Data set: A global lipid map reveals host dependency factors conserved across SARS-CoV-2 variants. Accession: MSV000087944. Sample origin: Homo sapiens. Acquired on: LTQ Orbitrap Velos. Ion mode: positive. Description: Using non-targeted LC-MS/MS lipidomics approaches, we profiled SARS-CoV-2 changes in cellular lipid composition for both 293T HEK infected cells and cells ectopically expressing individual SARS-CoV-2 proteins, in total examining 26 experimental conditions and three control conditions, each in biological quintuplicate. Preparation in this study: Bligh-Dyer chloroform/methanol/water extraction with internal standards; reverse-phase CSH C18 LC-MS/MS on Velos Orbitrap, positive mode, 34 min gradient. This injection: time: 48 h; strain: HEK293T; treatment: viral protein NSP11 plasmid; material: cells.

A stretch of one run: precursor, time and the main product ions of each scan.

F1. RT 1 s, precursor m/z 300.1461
m/z	Rel. Int.
283.233	100
282.350	17
272.300	3
268.258	19
258.134	7
238.754	2
225.285	6
198.994	3
174.121	6
108.055	6
96.092	6

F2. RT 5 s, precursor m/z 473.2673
m/z	Rel. Int.
455.446	49
453.747	59
438.527	8
437.163	21
429.362	25
415.157	15
391.205	47
387.936	100
384.935	10
375.248	69
345.084	34
314.277	36
299.120	10
284.289	53
281.144	9
253.127	18
197.136	14
181.179	23

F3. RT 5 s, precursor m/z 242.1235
m/z	Rel. Int.
225.139	100
224.066	80
196.246	17
195.031	17
186.235	34
181.983	4
152.172	22
142.069	12
123.149	16
115.108	15
88.088	13

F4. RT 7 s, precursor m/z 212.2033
m/z	Rel. Int.
195.087	35
180.193	85
179.193	100
178.191	5
154.129	14
153.115	86
152.167	83
150.028	9
142.154	20
140.117	46
136.141	43
86.044	21

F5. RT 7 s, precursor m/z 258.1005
m/z	Rel. Int.
258.097	100
203.858	1
107.941	1
100.015	2

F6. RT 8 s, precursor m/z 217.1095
m/z	Rel. Int.
199.132	89
173.150	100
157.855	25
155.196	70
149.180	7
142.923	19
129.118	6
111.069	4

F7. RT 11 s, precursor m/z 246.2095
m/z	Rel. Int.
229.112	57
228.227	100
214.236	4
187.186	21
154.126	10
88.091	15

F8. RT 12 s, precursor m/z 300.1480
m/z	Rel. Int.
283.303	100
273.136	2
268.337	24
259.259	7
247.055	6
238.155	9
195.214	4

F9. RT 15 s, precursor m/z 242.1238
m/z	Rel. Int.
225.200	100
210.162	13
206.190	5
186.191	20
157.171	17
151.056	16
142.174	16

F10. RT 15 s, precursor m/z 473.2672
m/z	Rel. Int.
456.846	34
456.209	37
455.159	100
442.417	12
441.427	29
415.293	17
413.079	45
411.266	18
397.293	19
388.957	24
370.980	23
363.076	13
357.227	26
355.194	29
313.109	35
255.294	20
240.952	18
135.037	12

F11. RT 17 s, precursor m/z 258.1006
m/z	Rel. Int.
258.098	100
241.141	1
98.100	1
90.115	2

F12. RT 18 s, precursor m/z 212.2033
m/z	Rel. Int.
195.187	100
194.167	18
180.173	37
179.206	8
178.109	26
167.127	6
153.167	6
152.165	75
140.099	30
137.082	5
136.104	7
123.950	6

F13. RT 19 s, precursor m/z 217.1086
m/z	Rel. Int.
199.156	35
175.133	14
173.185	92
157.987	13
157.123	6
155.179	100
147.075	8
142.915	2
130.079	3
125.112	11
111.058	7

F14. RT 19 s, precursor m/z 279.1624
m/z	Rel. Int.
261.304	42
251.284	27
243.278	4
220.968	13
205.121	100
203.241	13
167.132	12
155.203	4
152.927	2
149.041	32
129.165	9
125.114	4

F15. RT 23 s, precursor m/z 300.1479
m/z	Rel. Int.
283.277	100
268.334	80
244.269	35
242.191	27
240.171	14
225.243	20
209.066	4
199.231	3
154.088	13
119.973	13
114.131	3
106.020	7

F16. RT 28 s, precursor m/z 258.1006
m/z	Rel. Int.
258.097	100
230.055	1
136.072	1
103.054	1
102.038	2
100.016	1

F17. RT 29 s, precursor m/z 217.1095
m/z	Rel. Int.
217.108	100
203.055	2
173.081	21
158.952	2
155.071	27
147.005	2
111.044	6

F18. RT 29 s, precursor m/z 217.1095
m/z	Rel. Int.
199.177	39
173.112	100
156.933	6
137.085	4
130.124	20
104.958	3
85.113	6

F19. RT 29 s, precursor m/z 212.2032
m/z	Rel. Int.
195.129	100
180.196	21
179.155	52
152.198	99
150.123	36
141.127	33
136.019	57
122.112	15
108.061	30

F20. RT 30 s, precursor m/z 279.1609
m/z	Rel. Int.
233.007	50
220.972	100
191.191	44
191.093	46
179.145	41
152.029	41
148.127	42
142.006	39
120.836	44
114.958	40

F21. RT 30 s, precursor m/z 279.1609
m/z	Rel. Int.
260.823	24
243.153	14
237.155	10
220.963	4
209.171	7
207.217	21
205.139	100
201.112	7
195.250	5
193.099	5
181.062	20
179.164	8
177.183	15
167.120	14
163.056	9
149.044	69
135.132	19
105.125	6

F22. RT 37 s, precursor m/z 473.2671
m/z	Rel. Int.
455.373	100
453.243	16
450.881	25
425.273	28
414.999	5
413.219	4
391.216	3
389.110	19
385.170	9
380.262	13
359.050	18
341.419	2
340.787	5
269.207	14
256.311	5
197.137	18
121.145	10

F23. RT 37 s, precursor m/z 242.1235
m/z	Rel. Int.
225.209	78
224.192	100
207.200	34
156.175	29
84.111	12

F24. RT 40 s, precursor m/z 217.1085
m/z	Rel. Int.
199.170	92
189.216	4
173.182	100
158.156	14
155.102	44
149.186	12
87.009	4

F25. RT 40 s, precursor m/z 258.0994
m/z	Rel. Int.
258.097	100
251.880	2
210.760	2
177.210	2
171.847	2
160.820	1
155.928	1
147.037	2
137.005	2
101.003	1
90.871	2

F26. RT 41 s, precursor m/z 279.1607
m/z	Rel. Int.
261.197	36
236.019	4
223.106	17
220.909	100
205.096	82
203.251	24
201.141	6
187.229	8
179.225	7
163.145	13
149.072	98
131.054	11
128.954	4
95.075	17

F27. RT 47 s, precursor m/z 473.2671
m/z	Rel. Int.
455.352	100
441.793	4
429.341	15
417.260	3
415.507	30
414.870	11
413.337	17
405.039	5
391.300	31
385.232	21
373.364	11
356.207	3
325.264	5
290.323	8
235.067	7
209.096	6
206.190	13
136.948	7

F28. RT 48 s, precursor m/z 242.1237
m/z	Rel. Int.
225.237	100
224.243	70
214.127	31
206.243	9
196.201	3
182.220	3
142.162	52
138.002	13
119.147	10
100.095	17

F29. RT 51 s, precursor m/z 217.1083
m/z	Rel. Int.
199.141	76
173.061	100
159.126	3
158.085	10
154.994	56
133.128	5
129.083	13
124.923	2

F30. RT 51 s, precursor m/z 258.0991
m/z	Rel. Int.
258.097	100
250.811	2
210.830	2
186.058	2
126.003	2

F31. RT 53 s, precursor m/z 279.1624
m/z	Rel. Int.
270.309	34
256.874	35
227.962	31
220.972	100
202.956	32
195.953	32
194.151	37
177.882	31
155.960	32
149.024	76
134.173	33

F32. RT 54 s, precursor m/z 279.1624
m/z	Rel. Int.
262.284	12
261.234	33
251.216	12
247.123	8
223.115	21
220.981	17
205.160	100
196.993	9
194.216	2
191.171	11
165.095	8
164.108	12
152.932	12
151.103	25
149.067	27
141.119	4
138.865	2

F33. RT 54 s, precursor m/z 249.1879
m/z	Rel. Int.
231.172	15
205.214	18
203.201	6
193.228	16
190.195	3
161.160	100
135.148	9
122.998	10
118.086	28
109.116	28
105.081	6

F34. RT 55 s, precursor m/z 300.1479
m/z	Rel. Int.
283.150	100
282.330	97
273.334	25
271.257	45
265.190	12
244.255	17
241.918	19
223.258	20
215.169	8
211.972	5
177.094	32
130.916	5
106.081	3
99.051	31
97.064	10

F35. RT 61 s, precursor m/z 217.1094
m/z	Rel. Int.
199.150	100
176.052	6
173.212	39
155.133	78
145.093	13
143.128	3
129.033	13
125.140	13
111.113	9

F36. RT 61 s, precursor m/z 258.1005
m/z	Rel. Int.
258.097	100
212.077	2
180.946	2
143.171	2
142.160	2
113.978	2
99.132	2

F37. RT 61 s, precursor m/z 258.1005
m/z	Rel. Int.
241.092	100
211.232	4
156.873	3
142.091	13
130.016	8
129.134	5

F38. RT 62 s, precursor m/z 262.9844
m/z	Rel. Int.
245.984	34
245.103	80
243.290	29
235.130	8
226.228	22
222.091	21
217.113	31
181.032	19
109.149	13
104.949	100
86.929	4

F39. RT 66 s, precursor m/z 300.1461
m/z	Rel. Int.
283.254	100
282.301	38
265.139	6
222.087	13
213.137	2
198.160	4
165.107	3
111.014	3
99.048	7
89.118	3
69.042	3
66.996	8

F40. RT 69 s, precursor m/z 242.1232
m/z	Rel. Int.
224.278	100
208.253	11
207.219	12
182.235	13

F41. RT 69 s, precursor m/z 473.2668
m/z	Rel. Int.
455.336	25
415.440	100
413.400	49
412.483	13
399.341	9
396.949	20
390.841	3
388.900	14
384.388	9
383.376	6
345.187	4
325.247	8
315.288	26
299.082	5
269.232	12

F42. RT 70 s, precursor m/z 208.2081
m/z	Rel. Int.
190.092	20
166.173	100
150.117	7
110.115	5

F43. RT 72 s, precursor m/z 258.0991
m/z	Rel. Int.
258.097	100
196.789	2
183.797	2
139.117	2

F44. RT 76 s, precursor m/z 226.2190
m/z	Rel. Int.
193.150	21
167.205	100
164.086	6
155.182	3
151.168	3
150.193	37
136.136	48
113.054	4
98.050	9
86.094	15

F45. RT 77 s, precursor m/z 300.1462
m/z	Rel. Int.
283.289	100
282.282	44
268.272	10
258.918	17
240.171	10
229.107	2
218.032	10
214.894	5
211.172	3
179.115	7
137.147	10
130.149	8
111.105	14
109.136	16

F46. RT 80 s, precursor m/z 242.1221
m/z	Rel. Int.
225.216	100
224.160	70
207.173	20
158.167	10
153.923	12

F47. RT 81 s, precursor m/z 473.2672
m/z	Rel. Int.
456.556	5
455.321	97
415.430	58
413.161	31
405.121	21
392.374	20
391.208	55
388.968	100
385.297	74
369.336	5
357.269	64
353.206	22
339.015	11
180.141	20

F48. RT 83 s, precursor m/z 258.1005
m/z	Rel. Int.
258.097	100
229.769	2
105.957	2

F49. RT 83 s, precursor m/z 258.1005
m/z	Rel. Int.
241.042	100
188.164	42
184.176	67
181.193	7

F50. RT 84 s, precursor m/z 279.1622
m/z	Rel. Int.
261.227	66
244.110	22
243.247	16
225.194	6
220.988	43
214.940	18
209.233	8
205.139	100
197.173	19
191.184	6
167.017	12
157.110	5
149.093	67
137.181	5
120.978	7
119.108	8

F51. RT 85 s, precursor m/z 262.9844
m/z	Rel. Int.
222.053	9
205.042	42
189.189	22
181.112	32
179.122	20
161.090	25
127.114	27
122.104	15
105.016	100

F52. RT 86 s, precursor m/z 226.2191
m/z	Rel. Int.
208.167	57
194.114	4
193.214	56
192.080	34
181.074	25
178.171	10
167.160	100
166.135	24
155.118	4
151.105	19
150.121	90
136.138	16
95.088	17
71.105	7

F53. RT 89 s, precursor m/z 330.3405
m/z	Rel. Int.
330.338	100
289.691	1
266.096	1
244.082	1
226.737	1
196.835	1
195.973	1
186.058	2
171.893	1
156.058	1
145.104	1

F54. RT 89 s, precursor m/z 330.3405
m/z	Rel. Int.
313.222	20
312.331	100
295.002	17
287.062	33
272.163	11
267.295	19
258.081	19
252.064	30
249.190	16
248.120	10
238.204	43
223.077	10
209.253	13
188.095	17
177.085	27
174.886	8
137.048	10
118.088	25

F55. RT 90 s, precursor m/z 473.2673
m/z	Rel. Int.
443.247	13
415.146	58
413.038	14
392.047	22
390.845	26
388.863	33
388.212	21
369.189	55
361.141	7
357.179	100
354.846	7
339.299	85
323.202	13
320.786	38
255.249	16
223.212	21
181.131	14
122.925	25

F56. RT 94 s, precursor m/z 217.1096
m/z	Rel. Int.
199.069	54
176.079	6
173.103	100
158.028	11
155.117	52
143.105	13
133.079	5
130.037	4

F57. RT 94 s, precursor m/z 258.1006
m/z	Rel. Int.
258.098	100
250.013	2
243.981	2
192.243	2
120.891	2
105.089	2

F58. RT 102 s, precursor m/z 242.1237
m/z	Rel. Int.
225.238	47
224.207	100
208.215	21
207.248	39
179.990	10
100.137	23
93.930	11

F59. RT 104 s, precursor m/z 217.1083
m/z	Rel. Int.
199.141	68
173.090	100
171.176	3
157.997	21
155.012	59
147.187	7
129.114	22
111.038	19
87.024	4

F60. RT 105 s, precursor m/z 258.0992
m/z	Rel. Int.
258.097	100
228.145	2
210.088	2
173.878	2
164.795	2
